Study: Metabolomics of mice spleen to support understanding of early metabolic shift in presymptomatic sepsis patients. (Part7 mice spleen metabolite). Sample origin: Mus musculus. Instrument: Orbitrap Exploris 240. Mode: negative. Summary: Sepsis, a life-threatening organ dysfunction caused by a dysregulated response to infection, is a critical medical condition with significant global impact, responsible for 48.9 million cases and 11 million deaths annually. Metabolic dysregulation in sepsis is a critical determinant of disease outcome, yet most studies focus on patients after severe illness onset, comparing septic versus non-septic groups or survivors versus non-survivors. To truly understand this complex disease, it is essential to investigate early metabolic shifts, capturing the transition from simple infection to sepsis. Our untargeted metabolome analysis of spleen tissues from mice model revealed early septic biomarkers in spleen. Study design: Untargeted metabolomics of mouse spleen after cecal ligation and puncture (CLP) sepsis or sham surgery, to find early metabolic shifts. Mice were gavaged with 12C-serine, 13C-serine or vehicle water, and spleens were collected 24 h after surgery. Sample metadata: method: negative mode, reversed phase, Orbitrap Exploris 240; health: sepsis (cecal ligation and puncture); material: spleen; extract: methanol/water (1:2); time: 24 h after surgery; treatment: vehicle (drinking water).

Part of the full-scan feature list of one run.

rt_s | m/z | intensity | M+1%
267 | 349.988 | 3.0e5 | -
267 | 213.088 | 2.0e5 | 7
267 | 339.959 | 1.9e5 | -
267 | 125.873 | 1.6e5 | -
267 | 329.930 | 1.1e5 | -
267 | 331.927 | 8.0e4 | -
267 | 304.990 | 6.1e4 | -
267 | 303.982 | 5.2e4 | -
268 | 364.003 | 4.5e5 | 12
268 | 653.317 | 3.0e5 | 42
268 | 316.036 | 1.9e5 | -
268 | 306.008 | 1.9e5 | -
268 | 343.946 | 1.7e5 | -
268 | 217.083 | 1.5e5 | -
268 | 173.093 | 1.4e5 | -
268 | 345.943 | 1.2e5 | -
268 | 355.971 | 1.1e5 | -
268 | 343.210 | 8.8e4 | -
268 | 317.998 | 6.5e4 | -
268 | 308.977 | 6.2e4 | -
268 | 353.974 | 3.0e5 | -
268 | 136.910 | 1.6e5 | -
268 | 274.105 | 8.6e4 | -
268 | 172.868 | 8.2e4 | -
268 | 408.087 | 6.4e4 | -
268 | 138.907 | 5.5e4 | -
268 | 248.887 | 5.4e4 | -
269 | 180.900 | 1.3e5 | -
269 | 170.871 | 1.2e5 | -
269 | 128.878 | 1.1e5 | -
269 | 164.836 | 1.1e5 | -
269 | 511.793 | 5.4e4 | -
270 | 316.163 | 3.4e5 | -
270 | 332.147 | 9.7e4 | -
270 | 258.182 | 8.0e4 | -
270 | 464.263 | 4.1e5 | 23
270 | 665.064 | 2.5e5 | 30
270 | 343.995 | 1.1e5 | -
270 | 354.178 | 1.1e5 | -
270 | 664.057 | 9.6e4 | -
271 | 247.094 | 1.9e5 | -
271 | 237.934 | 1.5e5 | -
271 | 247.963 | 1.4e5 | -
271 | 136.863 | 8.3e4 | -
271 | 376.003 | 8.2e4 | -
271 | 365.974 | 7.9e4 | -
271 | 329.220 | 7.6e4 | -
271 | 260.125 | 5.7e4 | -
272 | 162.839 | 3.4e5 | -
272 | 160.842 | 3.2e5 | -
272 | 125.873 | 3.2e5 | -
272 | 127.870 | 2.0e5 | -
272 | 126.881 | 1.8e5 | -
272 | 155.874 | 1.4e5 | -
272 | 207.837 | 1.1e5 | -
272 | 183.848 | 9.5e4 | -
272 | 205.840 | 9.4e4 | -
272 | 157.872 | 8.3e4 | -
272 | 187.861 | 8.1e4 | -
272 | 238.858 | 6.7e4 | -
272 | 123.902 | 6.3e4 | -
272 | 189.858 | 5.8e4 | -
272 | 229.902 | 5.8e4 | -
272 | 163.847 | 5.3e4 | -
272 | 215.869 | 3.4e5 | -
272 | 217.866 | 2.4e5 | -
272 | 137.899 | 2.1e5 | -
272 | 373.209 | 1.7e5 | -
272 | 229.874 | 1.7e5 | -
272 | 387.225 | 1.3e5 | -
272 | 456.221 | 1.3e5 | 22
272 | 219.845 | 1.2e5 | -
272 | 244.130 | 1.1e5 | -
272 | 199.899 | 5.2e4 | -
273 | 429.247 | 2.8e5 | -
273 | 239.903 | 1.8e5 | -
273 | 248.925 | 1.5e5 | -
273 | 250.922 | 1.2e5 | -
273 | 278.896 | 6.6e4 | -
273 | 334.003 | 5.8e4 | -
273 | 369.979 | 5.5e4 | -
274 | 296.956 | 3.8e5 | -
274 | 313.959 | 3.1e5 | -
274 | 108.020 | 2.5e5 | -
274 | 152.023 | 1.5e5 | -
274 | 286.928 | 1.1e5 | -
274 | 337.960 | 1.0e5 | -
274 | 250.951 | 1.0e5 | -
274 | 276.899 | 9.5e4 | -
274 | 341.954 | 9.3e4 | -
274 | 344.031 | 7.3e4 | -
274 | 279.954 | 6.7e4 | -
274 | 396.881 | 6.2e4 | -
274 | 364.981 | 6.1e4 | -
274 | 150.018 | 5.9e4 | -
274 | 303.060 | 5.6e4 | -
274 | 414.284 | 1.5e5 | -
274 | 288.120 | 1.4e5 | -
274 | 700.383 | 1.3e5 | 69
274 | 286.141 | 1.0e5 | -
274 | 179.936 | 9.1e4 | -
275 | 403.068 | 1.4e5 | -
275 | 358.070 | 5.9e4 | -
276 | 308.125 | 4.7e5 | -
276 | 89.024 | 3.8e5 | -
276 | 362.051 | 3.2e5 | -
276 | 345.214 | 1.3e5 | -
276 | 395.095 | 1.2e5 | -
276 | 366.029 | 8.3e4 | -
276 | 381.039 | 6.2e4 | -
276 | 342.987 | 4.7e5 | -
276 | 359.031 | 3.6e5 | -
276 | 540.043 | 3.6e5 | -
276 | 111.020 | 3.4e5 | -
276 | 187.109 | 3.1e5 | -
276 | 302.045 | 3.1e5 | -
276 | 383.990 | 2.2e5 | -
276 | 407.052 | 1.8e5 | 22
276 | 488.917 | 1.4e5 | -
276 | 110.025 | 1.3e5 | -
276 | 244.059 | 1.2e5 | -
276 | 331.036 | 1.1e5 | -
276 | 356.000 | 1.0e5 | -
276 | 331.061 | 9.8e4 | -
276 | 564.093 | 8.8e4 | -
276 | 338.184 | 7.9e4 | -
276 | 153.030 | 7.9e4 | -
276 | 459.257 | 6.4e4 | -
276 | 152.035 | 6.0e4 | -
276 | 344.987 | 5.9e4 | -
276 | 203.087 | 5.6e4 | -
276 | 386.241 | 5.2e4 | -
277 | 580.130 | 2.0e5 | -
277 | 576.020 | 1.7e5 | -
277 | 405.901 | 1.3e5 | -
277 | 332.959 | 1.1e5 | -
277 | 403.904 | 1.0e5 | -
277 | 385.989 | 9.6e4 | -
277 | 371.921 | 7.6e4 | -
277 | 129.019 | 7.4e4 | -
277 | 390.933 | 6.4e4 | -
277 | 199.072 | 6.2e4 | -
277 | 487.910 | 5.3e4 | -
278 | 275.089 | 4.3e5 | 9
278 | 359.109 | 1.8e5 | -
278 | 115.040 | 9.1e4 | -
278 | 343.946 | 6.3e4 | -
278 | 364.003 | 1.3e5 | -
278 | 329.220 | 1.2e5 | -
278 | 103.040 | 9.9e4 | -
279 | 276.102 | 3.9e5 | -
280 | 259.094 | 4.2e5 | -
280 | 344.031 | 2.6e5 | -
280 | 345.039 | 1.9e5 | -
280 | 334.003 | 1.6e5 | -
280 | 369.979 | 1.2e5 | -
280 | 436.093 | 7.5e4 | -
280 | 347.038 | 7.5e4 | -
280 | 371.976 | 6.7e4 | -
280 | 201.124 | 6.0e4 | -
280 | 380.008 | 5.8e4 | -
280 | 302.136 | 2.0e5 | -
280 | 286.888 | 8.7e4 | -
280 | 757.914 | 8.3e4 | -
280 | 250.911 | 7.3e4 | -
280 | 260.940 | 6.7e4 | -
280 | 288.885 | 5.9e4 | -
280 | 162.023 | 5.6e4 | -
281 | 403.068 | 3.5e5 | -
281 | 393.040 | 2.7e5 | -
281 | 383.011 | 2.0e5 | -
281 | 385.008 | 1.2e5 | -
281 | 372.139 | 1.2e5 | -
281 | 902.435 | 8.4e4 | -
281 | 358.070 | 8.4e4 | -
281 | 395.037 | 6.8e4 | -
282 | 207.931 | 3.7e5 | -
282 | 348.859 | 1.9e5 | -
282 | 332.146 | 8.3e4 | -
282 | 596.296 | 7.4e4 | -
282 | 144.923 | 5.6e4 | -
282 | 315.168 | 5.2e4 | -
282 | 419.990 | 2.8e5 | -
282 | 263.071 | 2.5e5 | -
282 | 464.988 | 2.3e5 | -
282 | 245.060 | 2.3e5 | -
282 | 404.205 | 1.6e5 | -
282 | 454.959 | 1.5e5 | -
282 | 415.145 | 5.4e4 | -
283 | 102.949 | 3.5e5 | -
283 | 816.436 | 1.3e5 | 69
283 | 247.963 | 9.7e4 | -
283 | 304.152 | 8.7e4 | -
283 | 237.932 | 6.2e4 | -
283 | 227.905 | 5.2e4 | -
284 | 201.088 | 3.3e5 | -
284 | 161.046 | 2.0e5 | -
284 | 213.124 | 1.4e5 | -
284 | 101.941 | 1.1e5 | -
284 | 403.104 | 7.7e4 | -
